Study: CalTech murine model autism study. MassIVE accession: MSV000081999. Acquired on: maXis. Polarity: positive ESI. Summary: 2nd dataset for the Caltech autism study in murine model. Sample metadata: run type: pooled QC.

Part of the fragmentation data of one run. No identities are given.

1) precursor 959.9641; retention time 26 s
#m/z	Relative
137.047	220
145.050	113
156.075	179
177.034	89
275.010	93
287.032	117
290.129	103
291.074	96
306.982	134
307.040	96
307.083	127
308.090	485
310.083	100
325.117	131
327.122	89
348.076	213
381.005	93
385.076	113
418.128	151
450.970	134
454.472	107
484.112	141
527.150	93
540.928	89
557.493	103
575.106	93
613.068	120
613.166	516
614.164	93
653.118	96
654.198	89
677.835	107
689.252	117
693.050	96
830.155	113
959.961	1000

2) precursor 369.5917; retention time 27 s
#m/z	Relative
84.046	261
97.021	131
98.984	138
130.048	115
131.019	100
132.102	173
136.060	558
146.024	119
158.049	169
177.009	223
179.027	131
185.023	108
189.032	108
189.997	127
200.073	104
212.914	115
221.034	242
223.998	127
233.056	108
263.051	112
269.079	131
272.067	108
280.099	115
281.062	112
289.043	142
291.060	150
307.083	1000
307.176	104
308.085	188
328.043	112
333.985	104
351.017	138
353.033	115
355.079	115
367.175	146
368.007	115

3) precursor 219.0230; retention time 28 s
#m/z	Relative
85.027	264
86.033	198
92.947	108
98.975	1000
130.052	90
132.962	99
138.123	113
140.003	80
146.037	94
150.970	108
155.054	85
155.973	189
156.984	118
158.999	203
159.075	160
159.997	231
164.028	179
173.015	222
175.989	146
176.052	146
177.007	443
178.990	90
183.103	222
188.055	75
191.016	123
191.969	123
194.981	156
195.016	311
200.026	250
200.979	108
202.076	170
203.053	113
212.984	170
219.026	208

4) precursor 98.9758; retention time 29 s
#m/z	Relative
98.977	1000

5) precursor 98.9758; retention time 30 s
#m/z	Relative
98.974	1000

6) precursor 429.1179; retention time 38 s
#m/z	Relative
84.046	42
86.097	39
110.055	38
113.035	133
123.029	33
123.055	36
130.051	263
136.063	163
137.044	109
142.051	39
145.050	33
149.137	46
170.027	40
177.035	33
181.062	38
189.036	46
199.818	38
201.007	34
222.978	43
231.039	90
235.023	52
257.002	36
269.060	44
274.113	39
284.078	44
305.067	55
307.034	77
307.083	1000
308.025	38
308.082	304
326.030	52
326.057	63
346.036	34
348.071	51
362.012	40
376.411	33

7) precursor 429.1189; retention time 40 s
#m/z	Relative
84.043	66
113.035	68
114.055	29
123.057	96
130.052	265
136.062	122
162.023	54
165.015	32
177.033	45
179.042	32
181.044	33
185.036	61
216.895	33
223.098	40
231.044	65
237.027	35
243.045	71
245.069	34
255.028	31
257.077	36
267.057	35
276.063	38
291.047	35
307.027	32
307.083	1000
308.084	141
309.087	68
316.002	36
326.080	49
329.091	37
344.023	33
353.012	34
355.074	164
356.061	33
360.044	36
427.142	32

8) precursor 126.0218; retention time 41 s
#m/z	Relative
84.961	1000
102.970	136
126.022	188

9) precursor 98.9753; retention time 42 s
#m/z	Relative
84.832	52
98.975	1000

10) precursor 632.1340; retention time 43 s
#m/z	Relative
130.049	194
131.045	138
153.064	88
155.084	109
169.063	97
177.035	246
185.040	100
213.000	114
231.043	619
249.997	100
256.103	111
261.019	97
282.984	120
312.042	109
329.223	106
344.018	437
344.991	155
346.038	135
355.074	246
362.035	375
364.056	191
365.034	91
378.016	240
409.096	223
439.040	103
484.114	381
506.099	349
507.101	100
538.131	109
564.331	91
577.083	123
595.149	117
613.164	1000
614.176	214
615.154	97
616.159	117

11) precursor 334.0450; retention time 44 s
#m/z	Relative
76.039	69
84.044	192
123.055	152
130.048	197
131.046	84
132.050	79
136.065	204
137.872	113
142.030	113
142.049	142
149.059	74
156.064	125
159.951	69
163.992	88
170.026	113
185.039	182
199.000	79
212.045	79
212.997	81
224.015	115
227.202	74
231.043	167
241.995	86
244.047	74
245.060	81
258.983	106
264.036	71
266.927	71
270.980	111
271.995	93
301.113	71
303.031	86
307.084	192
315.014	93
315.999	71
334.046	1000

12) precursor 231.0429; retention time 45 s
#m/z	Relative
85.029	1000
120.068	268
136.060	309
139.999	217
144.957	330
147.102	144
150.967	423
158.009	217
161.024	278
162.991	186
172.991	227
173.070	330
189.001	165
207.016	670

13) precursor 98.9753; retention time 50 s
#m/z	Relative
98.057	63
98.938	102
98.976	1000
99.021	53
99.044	44

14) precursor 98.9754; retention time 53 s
#m/z	Relative
98.975	1000

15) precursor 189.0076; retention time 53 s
#m/z	Relative
82.064	248
84.960	407
98.975	1000
100.979	179
101.994	152
116.959	145
116.985	310
128.983	427
129.053	166
129.990	90
131.000	207
131.969	234
132.101	241
134.996	152
135.045	221
141.979	152
143.004	414
143.113	124
144.960	159
159.970	159
160.980	179
161.008	655
161.036	207
162.013	207
166.929	152
170.990	193
171.977	145
178.984	172
179.027	83
183.017	152
189.005	731

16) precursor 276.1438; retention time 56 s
#m/z	Relative
85.030	210
85.069	117
98.974	320
121.052	137
134.064	113
136.932	173
142.951	80
150.967	77
154.970	113
155.975	90
158.998	237
171.990	100
173.986	110
174.973	157
177.006	180
189.006	120
191.974	67
192.992	93
195.017	143
199.060	87
203.024	67
213.040	87
215.994	177
216.940	73
217.038	67
217.063	133
218.933	97
223.033	67
227.100	83
228.995	67
231.040	77
233.994	117
235.017	127
255.007	73
255.028	73
276.143	1000

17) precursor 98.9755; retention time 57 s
#m/z	Relative
97.967	66
98.512	102
98.976	1000

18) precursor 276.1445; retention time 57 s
#m/z	Relative
80.948	75
85.027	345
87.045	130
98.977	116
115.039	212
116.961	96
116.987	68
132.940	119
132.960	154
134.930	123
136.064	116
144.968	99
156.972	82
158.994	143
173.987	164
174.969	136
174.992	123
177.001	130
191.977	85
193.042	78
195.005	82
195.023	102
199.061	160
200.064	174
207.023	119
210.967	72
215.993	218
216.981	85
217.063	99
219.033	89
233.037	102
235.002	72
246.114	113
246.901	78
253.028	96
276.142	1000

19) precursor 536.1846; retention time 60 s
#m/z	Relative
136.063	426
137.044	544
138.048	80
153.874	23
166.062	50
173.082	38
208.974	42
268.104	1000
269.093	287
270.094	111
270.123	45
275.012	42
283.004	37
290.957	43
324.056	43
329.002	37
342.092	35
367.201	30
376.862	40
380.035	21
403.050	68
406.805	49
413.037	38
418.077	28
423.239	24
431.083	42
445.007	33
461.035	42
465.712	26
479.034	24
493.109	37
496.513	40

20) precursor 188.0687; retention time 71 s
#m/z	Relative
84.956	64
98.975	425
100.989	99
102.982	73
116.983	180
118.962	159
132.100	180
141.958	133
142.138	150
143.002	189
143.118	189
144.108	124
145.005	90
146.011	90
146.110	77
157.058	155
161.012	112
163.020	137
164.086	116
164.908	90
164.966	103
165.005	120
165.101	86
170.979	99
179.028	99
188.066	1000

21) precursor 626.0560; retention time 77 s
#m/z	Relative
136.060	154
136.932	89
196.955	89
210.973	77
214.940	80
216.894	104
244.975	131
253.973	83
254.287	113
268.826	116
271.093	77
271.982	92
291.936	86
294.930	83
297.005	113
347.035	83
350.003	71
358.943	142
376.962	74
389.133	71
389.479	89
389.926	95
401.999	71
404.034	223
436.862	83
440.974	74
465.915	83
465.987	131
481.967	83
482.021	95
483.990	264
491.723	80
538.002	98
583.020	89
623.032	220
626.060	1000

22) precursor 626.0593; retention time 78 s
#m/z	Relative
136.061	329
136.931	79
137.051	190
142.944	95
160.937	115
216.891	111
250.958	111
252.923	179
253.976	79
265.951	83
284.944	91
289.998	151
347.997	83
369.962	83
376.968	171
386.018	182
404.034	361
414.044	139
450.492	131
451.029	103
455.895	87
467.385	111
472.987	79
483.990	298
485.178	230
496.460	83
499.023	95
504.792	95
512.038	91
524.984	139
528.070	83
536.429	87
540.212	91
555.028	91
623.035	198
626.057	1000

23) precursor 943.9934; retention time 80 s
#m/z	Relative
86.017	38
134.985	38
136.061	88
169.036	58
217.066	55
250.091	65
269.096	48
291.006	81
328.885	71
332.821	35
334.795	50
335.686	35
356.750	93
503.941	65
519.736	58
551.814	48
575.895	65
588.872	40
602.336	55
626.073	83
654.060	58
673.026	68
727.946	40
756.983	40
761.019	38
772.827	43
777.503	48
783.700	60
798.977	45
805.024	53
807.029	48
813.022	43
851.983	58
852.065	43
930.627	106
943.994	1000

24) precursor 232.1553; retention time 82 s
#m/z	Relative
85.028	252
97.991	98
98.971	145
124.991	111
127.956	94
128.985	94
129.981	94
132.961	154
140.000	115
141.048	98
144.957	81
146.977	107
149.070	68
150.995	145
158.973	128
160.991	107
162.986	107
171.996	137
172.104	98
174.987	150
175.038	158
176.991	107
179.021	94
183.017	124
188.988	73
190.963	231
191.007	90
207.016	98
208.963	145
209.994	68
211.053	128
223.047	68
232.152	1000

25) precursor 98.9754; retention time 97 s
#m/z	Relative
87.003	45
98.975	1000

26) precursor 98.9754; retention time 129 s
#m/z	Relative
98.029	30
98.895	49
98.975	1000

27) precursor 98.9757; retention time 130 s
#m/z	Relative
84.890	72
97.317	70
98.976	1000

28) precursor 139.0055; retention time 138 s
#m/z	Relative
98.952	34
98.976	1000
114.092	110
116.985	184
120.995	140
134.947	53
134.998	124

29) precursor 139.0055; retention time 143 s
#m/z	Relative
78.984	87
98.976	1000
116.985	383
120.020	39
120.044	64
120.994	379
128.949	51
132.951	61
134.908	116
134.940	93
134.997	84
139.006	666

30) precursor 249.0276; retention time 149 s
#m/z	Relative
80.950	75
85.905	125
92.946	55
98.975	577
134.994	82
136.063	1000
137.045	141
143.005	114
145.994	94
146.997	82
158.012	106
158.974	125
160.978	110
161.097	102
171.086	71
177.018	75
178.982	90
188.970	157
189.010	588
207.015	627
219.111	63
225.030	125
226.951	110
230.004	177
231.065	94

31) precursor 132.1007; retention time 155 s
#m/z	Relative
86.097	542
120.018	67
132.103	1000

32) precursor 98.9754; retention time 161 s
#m/z	Relative
98.513	52
98.975	1000

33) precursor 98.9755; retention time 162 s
#m/z	Relative
97.970	75
98.974	1000

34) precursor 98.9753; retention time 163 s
#m/z	Relative
98.975	1000

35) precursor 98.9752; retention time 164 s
#m/z	Relative
97.968	34
98.976	1000

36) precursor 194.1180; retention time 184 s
#m/z	Relative
86.097	25
89.060	43
128.986	21
132.958	71
134.023	46
134.998	45
135.043	189
139.140	27
146.996	59
150.053	23
151.101	33
151.970	45
152.965	57
153.977	62
155.974	40
164.994	29
167.033	27
168.980	20
171.987	57
173.004	24
174.985	54
175.119	29
177.025	26
182.042	39
194.119	1000

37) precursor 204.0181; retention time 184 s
#m/z	Relative
86.093	140
98.980	114
101.006	92
102.969	70
123.965	109
131.047	87
132.961	153
133.958	83
134.996	122
140.001	105
142.962	175
144.082	109
144.980	92
146.060	323
149.967	135
150.959	52
158.971	297
162.006	61
162.968	131
163.965	61
164.016	79
169.047	131
176.984	231
177.010	122
179.959	135
179.996	96
180.979	83
181.999	166
183.028	140
184.984	205
185.085	57
188.071	1000
189.023	109
195.020	74
197.038	100

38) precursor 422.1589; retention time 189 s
#m/z	Relative
97.063	285
111.035	98
128.050	68
136.070	107
139.004	95
140.918	65
162.017	80
170.903	71
177.029	140
178.038	77
179.049	359
186.139	83
188.905	71
189.006	92
189.060	142
200.000	65
233.056	237
278.132	83
281.009	89
284.984	98
291.082	86
295.093	74
306.965	71
308.092	1000
309.092	190
337.207	98
339.208	68
345.117	92
346.032	68
348.996	83
351.104	68
369.103	83
372.033	104
378.106	77
404.150	220
420.145	202

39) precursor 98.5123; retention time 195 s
#m/z	Relative
87.004	1000
89.003	936

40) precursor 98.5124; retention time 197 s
#m/z	Relative
87.005	1000
96.008	220
